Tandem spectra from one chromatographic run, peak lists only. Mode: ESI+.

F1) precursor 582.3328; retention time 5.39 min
Strong [40-100%] | 184.074
Medium [10-40%] | 579.369, 566.332, 580.380, 567.331, 562.367, 185.076
Weak [0-10%] | 104.110, 524.257, 221.113, 197.066, 561.356, 561.384, 281.005, 438.428, 566.258, 579.278, 580.312

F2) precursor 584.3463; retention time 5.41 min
Strong [40-100%] | 184.075
Medium [10-40%] | 104.107, 566.324
Weak [0-10%] | 582.363, 567.320, 124.999, 186.075, 185.077, 568.334, 478.564, 453.129, 430.327, 564.325, 506.246, 123.081, 201.171, 568.405, 161.134

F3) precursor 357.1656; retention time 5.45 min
Strong [40-100%] | 228.058, 276.129, 156.037, 147.031, 293.054, 275.122, 194.095
Medium [10-40%] | 158.999, 237.065, 195.103, 219.052, 140.983, 191.022, 163.146, 217.040, 97.027, 131.001, 315.163

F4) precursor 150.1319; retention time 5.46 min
Strong [40-100%] | 135.105, 134.096
Medium [10-40%] | 120.082, 136.107
Weak [0-10%] | 107.075, 91.077, 105.073, 108.078, 117.070, 106.066, 115.057, 93.057, 137.111, 118.062, 133.091, 121.078, 94.067, 138.111

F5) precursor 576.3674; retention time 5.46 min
Strong [40-100%] | 104.107, 132.102, 560.358
Medium [10-40%] | 561.352
Weak [0-10%] | 561.370, 247.173, 103.980, 401.271, 179.103, 375.222, 382.053, 436.891, 265.141, 278.149, 375.183, 430.823, 341.061, 386.226

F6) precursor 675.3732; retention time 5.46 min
Strong [40-100%] | 259.206, 241.195, 161.131, 277.221, 231.213, 673.335, 333.243, 351.252, 175.148, 163.061, 147.119, 133.097, 260.209, 173.137
Medium [10-40%] | 215.182, 145.053, 159.117, 121.103

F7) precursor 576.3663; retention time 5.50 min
Strong [40-100%] | 104.108, 132.103
Medium [10-40%] | 560.355, 184.077, 132.145, 289.163, 263.973, 105.117, 308.166, 234.131, 542.345, 550.285, 178.104, 227.108, 480.225, 347.898, 390.852, 99.044

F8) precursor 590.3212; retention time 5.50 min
Strong [40-100%] | 184.074
Medium [10-40%] | 405.301, 185.078
Weak [0-10%] | 331.267, 104.109, 387.293, 406.303, 173.021, 306.152, 132.100, 289.221, 265.135, 186.076, 214.931, 332.265, 119.085, 467.097, 184.109

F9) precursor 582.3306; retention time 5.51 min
Strong [40-100%] | 184.074
Medium [10-40%] | 579.376, 288.122, 465.962
Weak [0-10%] | 185.071, 391.261, 131.012, 179.144, 401.258, 153.056, 249.146, 409.224, 132.105, 376.453, 195.099, 104.107, 363.234, 448.865

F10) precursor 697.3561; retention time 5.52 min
Strong [40-100%] | 535.293, 695.318, 445.301, 337.176, 327.223, 139.114, 107.971, 451.225, 548.177, 689.287, 326.097, 613.284, 357.654, 557.287, 167.131, 283.197, 694.333, 690.955

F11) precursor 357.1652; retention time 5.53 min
Strong [40-100%] | 276.130
Medium [10-40%] | 156.037, 293.057, 311.065, 195.104, 228.062, 237.064, 131.001, 315.164, 147.119, 217.039, 191.035, 158.997, 173.135, 177.008, 259.208, 147.030, 149.013

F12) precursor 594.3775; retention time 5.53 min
Strong [40-100%] | 468.259, 132.102, 306.157
Medium [10-40%] | 104.105, 387.229, 467.798, 558.354, 239.885, 500.509, 388.299, 291.153, 346.187, 176.088, 503.769, 591.310, 379.246, 592.309, 591.350

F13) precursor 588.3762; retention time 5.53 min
Strong [40-100%] | 184.074
Medium [10-40%] | 406.299, 331.259, 185.077, 405.298, 503.272
Weak [0-10%] | 291.082, 220.998, 260.050, 311.234, 327.673, 410.364, 567.329, 262.201, 145.065, 258.108, 289.220, 391.064

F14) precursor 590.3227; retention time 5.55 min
Strong [40-100%] | 503.274, 184.073, 405.303
Medium [10-40%] | 331.261, 175.146, 186.017, 468.259, 260.057, 406.293, 418.291, 485.272, 590.317, 179.143, 504.288, 406.320, 249.108, 173.020, 275.940

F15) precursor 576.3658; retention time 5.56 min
Strong [40-100%] | 104.108
Medium [10-40%] | 132.105, 509.275, 182.078, 460.002, 477.564, 184.073, 209.078, 331.152, 134.020, 375.265, 121.103, 177.040, 314.201, 409.172, 413.928, 215.106, 561.370

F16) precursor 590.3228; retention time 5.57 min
Strong [40-100%] | 184.073, 104.108, 331.264, 503.278
Medium [10-40%] | 588.367, 405.300, 485.265, 406.307, 418.300, 293.154, 173.025, 185.079, 306.155, 149.132, 486.278, 264.135, 387.291, 587.263

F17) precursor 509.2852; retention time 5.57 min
Strong [40-100%] | 407.049, 303.184, 357.191, 350.203, 357.879, 129.847, 324.163, 169.048, 459.225, 174.142, 286.870, 201.129, 237.110, 409.244, 253.100, 444.856, 423.162, 350.140

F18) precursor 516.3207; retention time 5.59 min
Strong [40-100%] | 184.075
Medium [10-40%] | 104.108
Weak [0-10%] | 124.997, 185.077, 249.111, 197.133, 361.825, 478.251, 342.234, 107.088, 302.893, 347.249, 107.965, 197.071, 309.208, 354.863, 437.774, 291.163

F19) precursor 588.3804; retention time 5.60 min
Strong [40-100%] | 184.074, 104.105
Medium [10-40%] | 405.302, 588.375, 387.294, 317.214, 159.007, 150.130, 123.048, 164.119, 492.302, 513.184, 303.274, 473.333, 289.150, 401.268, 185.069, 137.058

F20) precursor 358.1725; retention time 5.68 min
Strong [40-100%] | 277.138, 156.037, 228.059
Medium [10-40%] | 237.065, 182.030, 147.034, 191.030, 278.139, 219.050, 146.021, 311.062, 149.013, 293.056, 279.032, 317.183, 158.998, 131.002, 138.101

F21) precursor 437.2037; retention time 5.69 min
Strong [40-100%] | 173.096, 331.159, 181.117, 297.222, 125.099, 235.094, 303.120, 140.144, 422.225, 179.029, 131.001, 199.071, 125.063, 271.138, 184.076, 420.142, 435.253, 213.103

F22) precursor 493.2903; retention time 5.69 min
Strong [40-100%] | 119.086, 127.040, 105.072, 159.118, 145.102, 133.102, 117.071, 161.133
Medium [10-40%] | 175.147, 171.115, 185.132, 95.087, 121.103, 215.181, 109.030, 135.117, 137.100, 107.084

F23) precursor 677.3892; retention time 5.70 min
Strong [40-100%] | 675.356, 243.213
Medium [10-40%] | 177.166, 233.229, 107.967, 147.116, 129.056, 131.085, 217.075, 513.298, 137.130, 183.038, 244.213, 421.232, 347.152, 463.011, 534.218, 151.144

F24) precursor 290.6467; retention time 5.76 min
Strong [40-100%] | 184.075, 125.001, 112.994
Medium [10-40%] | 181.025, 180.956, 136.937, 240.101, 104.108, 166.064, 218.061, 198.969, 210.973, 119.087, 166.032, 216.984, 186.084, 264.060, 217.087

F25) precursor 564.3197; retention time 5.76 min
Strong [40-100%] | 146.982, 505.232, 381.237, 359.257
Medium [10-40%] | 506.232, 164.994, 129.056, 104.105, 105.069, 382.244, 524.269, 119.084
Weak [0-10%] | 201.167, 117.068, 329.113, 507.235, 97.065, 360.264

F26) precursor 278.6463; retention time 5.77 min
Strong [40-100%] | 184.073, 240.100
Medium [10-40%] | 125.001, 181.026, 112.993, 210.970, 136.936, 166.061, 208.006, 162.943, 154.943, 180.963, 213.917, 174.947, 228.986, 145.113, 107.075, 117.076

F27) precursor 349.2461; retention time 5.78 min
Strong [40-100%] | 131.087, 145.101, 159.118, 215.180, 173.134, 133.103, 105.070, 119.087, 229.199, 117.070, 121.101, 157.098, 187.112, 169.101, 183.116
Medium [10-40%] | 175.148, 239.179, 134.104

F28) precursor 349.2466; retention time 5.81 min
Strong [40-100%] | 133.102, 159.118, 129.073, 147.117, 213.165, 259.202, 105.070, 131.086, 121.102
Medium [10-40%] | 145.099, 161.136, 173.131, 185.130, 149.129, 115.052, 175.147, 310.915, 241.194

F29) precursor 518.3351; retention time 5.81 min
Strong [40-100%] | 184.074
Medium [10-40%] | 347.180, 457.224, 120.091, 457.255, 297.105, 104.106, 282.909, 383.221, 403.495
Weak [0-10%] | 132.981, 258.108, 232.930, 261.164, 137.100, 156.037, 179.016, 214.051

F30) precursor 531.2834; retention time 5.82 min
Strong [40-100%] | 285.245, 276.133, 241.197, 275.125, 192.944
Medium [10-40%] | 489.524, 119.083, 161.133, 163.149, 109.100, 177.128, 278.223, 451.251, 259.168, 215.182, 277.133, 529.217, 121.098

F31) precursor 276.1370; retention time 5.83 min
Strong [40-100%] | 156.035, 131.001, 112.993, 149.009
Medium [10-40%] | 147.032, 131.090, 158.998, 110.978, 98.975, 119.086, 104.106, 91.058, 191.023, 167.092, 219.015, 117.020, 124.055, 109.024

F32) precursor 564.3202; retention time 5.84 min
Strong [40-100%] | 505.232, 104.107
Medium [10-40%] | 506.233, 146.983, 359.257
Weak [0-10%] | 561.287, 524.320, 234.122, 119.087, 392.399, 123.123, 179.069, 249.183, 459.370, 264.089, 507.263, 387.080, 235.125

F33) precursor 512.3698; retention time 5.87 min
Strong [40-100%] | 104.107, 132.102, 259.209, 161.132, 178.107
Medium [10-40%] | 241.194, 381.077, 121.102, 147.119, 177.159, 388.910, 181.120, 127.036, 236.179, 414.782, 197.133, 347.189, 109.105

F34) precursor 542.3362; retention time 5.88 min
Strong [40-100%] | 184.073, 481.236
Medium [10-40%] | 104.107, 335.263, 443.006, 135.124, 435.927, 189.118, 386.463, 339.926, 352.691, 451.491, 453.998, 323.898, 454.545, 405.236, 292.111, 159.085

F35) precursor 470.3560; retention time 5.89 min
Strong [40-100%] | 236.147
Medium [10-40%] | 453.339, 200.066, 343.008, 252.123, 156.087, 237.140, 221.149, 323.171, 101.951, 276.128, 316.162, 340.025, 245.163, 455.258, 151.156, 238.082, 241.125

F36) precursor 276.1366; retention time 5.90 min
Strong [40-100%] | 131.004, 156.038
Medium [10-40%] | 147.034, 221.039, 119.018, 119.086, 235.101, 212.948, 105.070, 161.076, 189.009, 157.041, 118.032, 123.119, 241.120, 112.991, 152.953, 165.043

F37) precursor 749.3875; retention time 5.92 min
Strong [40-100%] | 582.984, 419.321, 440.218, 687.220, 351.225, 551.108, 487.281, 343.204, 438.999, 169.095, 242.106, 305.093, 550.842, 610.523, 370.193, 385.195, 486.065, 605.160

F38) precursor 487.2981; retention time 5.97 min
Strong [40-100%] | 444.164, 320.993, 425.322, 347.148, 139.106, 221.034, 228.956, 137.100, 179.098, 282.889, 394.065, 403.224, 426.246, 177.056, 205.043, 260.901, 218.102, 415.151

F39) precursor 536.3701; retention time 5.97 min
Strong [40-100%] | 104.105, 336.880, 367.067, 132.104, 304.804, 303.947, 534.297, 203.036, 362.191, 251.084, 393.072, 197.080, 251.163, 371.768, 378.251, 416.848, 407.447, 137.060

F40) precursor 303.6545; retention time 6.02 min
Strong [40-100%] | 184.074, 240.099, 104.108
Medium [10-40%] | 162.945, 136.932, 124.999, 112.993, 181.029, 158.040, 210.972, 131.004, 166.063, 119.089, 180.960, 151.002, 192.959, 243.912, 198.970

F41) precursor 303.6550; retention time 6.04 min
Strong [40-100%] | 184.076, 240.101, 212.236, 125.000, 104.109
Medium [10-40%] | 255.091, 210.976, 136.932, 104.999, 123.130, 162.949, 243.064, 297.178, 112.991, 181.022, 167.047, 134.881, 165.128

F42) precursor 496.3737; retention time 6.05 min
Strong [40-100%] | 236.150
Medium [10-40%] | 234.107
Weak [0-10%] | 479.353, 337.919, 167.070, 418.012, 409.273, 477.312, 140.120, 206.053, 123.082, 400.830, 493.203, 314.268, 347.672, 240.079, 344.983, 135.117

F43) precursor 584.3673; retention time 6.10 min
Strong [40-100%] | 525.282, 526.287
Medium [10-40%] | 104.107, 171.022, 482.252, 525.344
Weak [0-10%] | 367.201, 303.104, 339.163, 503.185, 441.287, 512.269, 550.319, 538.316, 527.287, 440.034, 157.006, 209.072

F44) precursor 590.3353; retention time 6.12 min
Strong [40-100%] | 531.249, 104.108, 532.255
Medium [10-40%] | 146.980, 207.996, 184.080, 387.287, 407.254, 533.260, 179.053, 185.079, 385.268, 405.292, 209.011, 437.183, 219.061, 423.321, 241.110

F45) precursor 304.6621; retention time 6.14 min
Strong [40-100%] | 184.073, 240.101, 131.001
Medium [10-40%] | 112.992, 166.064, 181.026, 210.973, 154.939, 225.079, 150.045, 136.940, 180.956, 131.097, 158.038, 184.865, 266.115, 178.944, 125.006

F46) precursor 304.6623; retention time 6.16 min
Strong [40-100%] | 184.076, 240.101, 125.000
Medium [10-40%] | 181.026, 166.062, 167.044, 131.003, 112.992, 104.106, 180.962, 172.961, 150.016, 266.114, 207.051, 186.990, 235.131, 107.969, 110.973

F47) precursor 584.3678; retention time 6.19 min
Strong [40-100%] | 525.284, 526.286
Medium [10-40%] | 527.294, 481.260, 425.269, 132.101
Weak [0-10%] | 139.121, 104.106, 307.179, 323.132, 438.320, 178.941, 233.042, 334.896, 469.889, 523.250, 137.065, 278.977

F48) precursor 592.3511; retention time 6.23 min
Strong [40-100%] | 533.261, 104.106
Medium [10-40%] | 534.266, 146.983, 489.235, 427.278, 167.082, 119.087, 507.243, 105.112, 531.247, 195.168, 164.995, 387.284, 447.892, 405.284, 534.329, 590.388

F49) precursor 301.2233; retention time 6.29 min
Strong [40-100%] | 117.070, 131.086, 145.100, 133.102, 105.070
Medium [10-40%] | 91.054, 121.103, 95.081, 173.130, 142.076, 119.085, 203.166, 155.086, 185.098, 171.119, 132.093, 180.106, 107.086

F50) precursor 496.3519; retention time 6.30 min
Strong [40-100%] | 236.149, 184.073
Medium [10-40%] | 104.109, 186.075, 332.899, 406.900, 138.101, 163.149, 141.071, 200.123, 337.289, 325.867, 335.216, 363.067, 444.814, 414.839, 105.107, 184.100

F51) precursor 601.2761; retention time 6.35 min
Strong [40-100%] | 482.364, 270.990, 225.118, 368.109, 422.217, 257.109, 483.365, 284.978, 208.052, 353.189, 445.257, 97.101, 489.176, 208.123, 345.175, 353.664, 267.168, 305.197

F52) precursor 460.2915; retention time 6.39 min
Strong [40-100%] | 417.239, 176.994
Medium [10-40%] | 399.229, 418.241, 120.968, 145.999, 195.002, 419.257, 266.287, 337.273, 363.253, 350.937, 433.214
Weak [0-10%] | 193.119, 158.979, 124.086, 372.855, 353.133

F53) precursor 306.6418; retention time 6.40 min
Strong [40-100%] | 136.931, 228.981
Medium [10-40%] | 154.943, 192.956, 124.998, 210.970, 198.976, 229.982, 118.922, 123.119, 246.992, 279.991, 278.897, 227.882, 234.096, 218.061, 219.144, 119.960

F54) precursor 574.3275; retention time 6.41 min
Strong [40-100%] | 389.307, 184.074
Medium [10-40%] | 390.310
Weak [0-10%] | 121.103, 133.102, 95.087, 391.313, 123.120, 145.099, 163.115, 105.069, 135.117, 173.023, 107.084, 217.197, 135.078, 163.151, 117.071

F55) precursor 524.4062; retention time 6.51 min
Strong [40-100%] | 236.151
Medium [10-40%] | 506.381, 326.104, 131.003, 507.404
Weak [0-10%] | 162.122, 371.841, 237.151, 379.160, 337.194, 329.130, 433.483, 501.136, 390.844, 218.140, 392.175, 451.204, 447.167

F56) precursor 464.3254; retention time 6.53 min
Strong [40-100%] | 292.298, 310.310
Medium [10-40%] | 419.167, 375.789, 335.202, 340.117, 363.837, 403.251, 188.142, 198.061, 445.302, 390.271, 160.042, 351.212, 195.003, 303.378, 336.194, 420.321

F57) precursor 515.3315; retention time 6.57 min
Strong [40-100%] | 369.191, 459.332, 155.069, 163.154, 355.846, 431.840, 203.052, 104.106, 403.232, 155.109, 184.078, 261.232, 415.201, 456.330, 123.082, 127.034, 359.221, 344.159

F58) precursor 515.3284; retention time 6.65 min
Strong [40-100%] | 121.068, 153.056, 177.088, 369.202, 246.158, 143.111, 259.088, 497.202, 477.260, 281.138, 232.190, 203.113, 250.152, 291.231, 349.980, 360.210, 184.070, 385.242

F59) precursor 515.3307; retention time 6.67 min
Strong [40-100%] | 271.144, 348.904, 402.265, 398.903, 374.852, 452.825, 513.179, 254.000, 319.216, 173.080, 334.896, 343.244, 313.894, 316.144, 323.973, 140.040, 367.254, 417.255

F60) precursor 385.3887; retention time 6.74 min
Strong [40-100%] | 324.328
Medium [10-40%] | 325.328
Weak [0-10%] | 243.872, 185.136, 135.115, 220.112, 255.172, 319.081, 159.000, 279.203, 327.886, 363.159, 149.132, 145.097, 194.005, 238.952, 308.104, 108.091

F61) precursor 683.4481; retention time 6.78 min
Strong [40-100%] | 365.209, 315.162, 367.220, 366.214, 184.081, 363.188, 321.129, 277.178, 407.236, 372.199, 351.094, 376.882, 301.150, 665.047, 397.252, 434.898, 413.168, 357.176

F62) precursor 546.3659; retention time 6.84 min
Strong [40-100%] | 487.280
Medium [10-40%] | 104.109, 341.303, 488.275, 461.260, 208.007, 486.688, 462.268, 177.114, 339.149, 346.092, 419.090, 447.264, 209.081, 270.317, 374.074, 443.241, 163.025

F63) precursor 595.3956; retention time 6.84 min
Strong [40-100%] | 275.124, 189.129, 547.958, 197.077, 293.133, 193.077, 322.267, 364.156, 424.879, 195.109, 398.899, 279.153, 517.378, 235.155, 278.933, 445.839, 547.357, 341.219

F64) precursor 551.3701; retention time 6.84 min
Strong [40-100%] | 184.071, 287.146
Medium [10-40%] | 207.996, 169.043, 121.061, 128.955, 242.931, 368.334, 345.090, 279.193, 394.840, 323.107, 185.073, 337.125, 346.137, 331.895, 532.284, 365.293

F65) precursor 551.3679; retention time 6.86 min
Strong [40-100%] | 184.075, 158.964, 140.962, 367.315, 208.003, 287.058, 395.892, 549.377, 477.255, 334.244, 169.051, 352.946, 338.881, 466.289, 341.300, 265.114, 195.004, 339.218

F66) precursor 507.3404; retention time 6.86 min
Strong [40-100%] | 505.358, 308.911, 135.115, 315.108, 371.167, 373.224, 277.181, 175.102, 289.139, 505.204, 196.134, 181.032, 370.848, 262.191, 400.292, 363.208, 239.090, 337.224

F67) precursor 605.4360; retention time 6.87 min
Strong [40-100%] | 184.074
Medium [10-40%] | 605.428
Weak [0-10%] | 185.077, 262.923, 267.112, 301.208, 418.349, 175.036, 195.101, 547.381, 578.830, 367.384, 544.117, 433.247, 359.270, 538.819, 328.160, 462.849

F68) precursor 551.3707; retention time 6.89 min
Strong [40-100%] | 462.254, 342.315, 363.276, 330.967, 222.124, 247.130, 221.116, 368.349, 410.848, 394.863, 417.246, 549.315, 293.112, 207.988, 233.224, 255.054, 451.234, 385.316

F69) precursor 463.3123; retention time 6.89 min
Strong [40-100%] | 359.191, 394.187, 199.094, 309.135, 328.809, 163.114, 280.924, 186.087, 461.283, 461.318, 443.304, 149.127, 321.203, 337.154, 156.084, 179.040, 289.082, 153.090

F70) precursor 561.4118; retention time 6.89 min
Strong [40-100%] | 199.105, 319.191, 461.304, 365.296, 477.224, 211.094, 438.215, 503.344, 195.054, 196.999, 322.092, 429.828, 408.809, 501.252, 507.312, 357.247, 423.260, 428.352

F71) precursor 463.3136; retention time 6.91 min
Strong [40-100%] | 294.315, 312.327
Medium [10-40%] | 127.041, 169.095, 424.834, 461.333, 204.761, 363.246, 377.183, 246.930, 251.154, 186.086, 179.061, 329.080, 356.822, 306.903, 195.037, 273.987

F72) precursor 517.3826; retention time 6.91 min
Strong [40-100%] | 119.090, 219.065, 379.215, 197.083, 137.058, 202.076, 158.962, 382.890, 104.104, 363.120, 462.395, 215.188, 360.879, 164.923, 354.881, 356.180, 515.346, 239.100

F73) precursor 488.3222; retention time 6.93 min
Strong [40-100%] | 445.270, 176.993
Medium [10-40%] | 446.271, 427.260, 145.999, 366.305, 120.966, 365.305, 415.005, 248.107, 218.964, 379.223
Weak [0-10%] | 427.899, 247.052, 195.000, 447.291, 184.073, 308.918

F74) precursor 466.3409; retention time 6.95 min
Strong [40-100%] | 294.317
Medium [10-40%] | 312.327, 295.319, 392.294
Weak [0-10%] | 155.010, 296.324, 313.328, 393.297, 142.027, 448.322

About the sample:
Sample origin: Acropora yongei
Mass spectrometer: maXis
Sample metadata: extract: 70% methanol; material: coral tissue extract; method: C18 UPLC, positive ESI, maXis Q-TOF
Dataset: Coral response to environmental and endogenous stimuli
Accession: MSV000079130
